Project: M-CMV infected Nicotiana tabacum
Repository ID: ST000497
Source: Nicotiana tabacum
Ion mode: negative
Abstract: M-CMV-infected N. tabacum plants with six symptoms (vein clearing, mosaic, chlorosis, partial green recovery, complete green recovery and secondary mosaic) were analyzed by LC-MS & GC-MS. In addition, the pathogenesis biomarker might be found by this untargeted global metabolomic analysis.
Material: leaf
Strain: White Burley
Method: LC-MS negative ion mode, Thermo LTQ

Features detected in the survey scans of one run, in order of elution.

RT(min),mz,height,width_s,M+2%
2.92,647.3,9.6e2,6,-
2.92,497.1,9.6e2,4,-
2.92,586.4,8.4e2,2,-
2.92,296.2,8.3e2,4,-
2.92,504.5,6.6e2,11,-
2.92,363.3,4.7e3,2,14
2.92,284.1,4.5e3,3,-
2.92,379.3,3.5e3,2,-
2.92,403.2,2.3e3,3,-
2.92,415.3,2.1e3,2,-
2.92,373.3,1.8e3,3,-
2.92,482.3,1.8e3,2,-
2.92,585.7,1.7e3,2,-
2.92,384.1,1.5e3,3,-
2.92,495.1,1.5e3,2,-
2.92,359.4,1.4e3,5,-
2.92,498.1,1.1e3,3,-
2.92,272.2,9.7e2,3,-
2.92,587.2,8.6e2,4,-
2.92,567.1,8.6e2,2,-
2.92,258.1,8.5e2,4,-
2.92,579.3,8.5e2,3,-
2.92,516.8,7.6e2,4,-
2.92,406.7,7.5e2,3,-
2.92,455.3,6.4e2,8,-
2.92,503.9,5.9e2,2,-
2.92,494.2,5.7e2,4,-
2.93,602.2,4.5e3,3,-
2.93,437.2,4.3e3,4,-
2.93,638.2,3.9e3,4,-
2.93,261.1,3.3e3,2,-
2.93,385.2,3.2e3,4,-
2.93,439.2,3.0e3,4,-
2.93,245.9,2.7e3,2,-
2.93,640.2,2.0e3,2,-
2.93,839.1,1.6e3,2,-
2.93,565.4,1.4e3,4,-
2.93,693.4,1.4e3,3,-
2.93,859.1,1.4e3,2,-
2.93,216.2,1.4e3,2,-
2.93,506.0,1.2e3,3,-
2.93,238.1,1.1e3,2,-
2.93,275.2,9.8e2,6,-
2.93,263.2,9.7e2,2,-
2.93,871.3,8.7e2,2,-
2.93,580.2,8.2e2,3,-
2.93,742.5,8.2e2,3,-
2.93,333.2,8.0e2,6,-
2.93,407.3,7.6e2,4,-
2.93,286.3,6.6e2,4,-
2.94,622.3,4.4e3,2,-
2.94,536.2,3.6e3,2,-
2.94,638.3,3.5e3,4,-
2.94,857.2,2.8e3,3,-
2.94,855.0,2.8e3,3,-
2.94,841.1,2.0e3,2,-
2.94,243.2,2.0e3,4,-
2.94,453.2,1.5e3,2,-
2.94,624.3,1.5e3,2,-
2.94,538.1,1.4e3,3,-
2.94,375.3,1.2e3,5,-
2.94,566.4,1.1e3,3,-
2.94,361.2,9.3e2,4,-
2.94,374.0,8.9e2,3,-
2.94,644.1,8.6e2,3,-
2.94,608.5,8.1e2,1,-
2.94,645.3,7.9e2,3,-
2.94,298.2,7.3e2,5,-
2.94,522.6,7.1e2,2,-
2.94,174.2,6.6e2,6,-
2.94,456.2,5.7e2,7,-
2.94,535.4,1.9e3,3,-
2.94,347.3,1.8e3,2,-
2.94,542.0,1.7e3,3,-
2.94,316.0,1.3e3,5,-
2.94,843.1,1.2e3,4,-
2.94,709.4,1.1e3,3,-
2.94,734.0,1.0e3,2,-
2.94,861.0,9.9e2,3,-
2.94,491.3,9.8e2,3,-
2.94,633.0,9.2e2,4,-
2.94,383.2,8.0e2,5,-
2.94,343.3,7.8e2,7,-
2.94,503.3,7.3e2,11,-
2.94,276.3,6.5e2,4,-
2.94,863.0,5.8e2,3,-
2.95,114.1,3.9e3,152,-
2.95,305.2,3.1e3,2,-
2.95,313.1,1.8e3,2,-
2.95,307.2,1.5e3,2,-
2.95,329.8,1.4e3,2,-
2.95,332.3,1.2e3,2,-
2.95,322.2,1.1e3,3,-
2.95,285.1,9.3e2,2,-
2.95,556.2,9.3e2,3,-
2.96,724.3,2.2e3,2,28
2.96,533.1,1.0e3,6,-
2.96,603.1,8.9e2,3,-
2.96,561.1,7.2e2,4,-
2.96,490.4,5.7e2,6,-
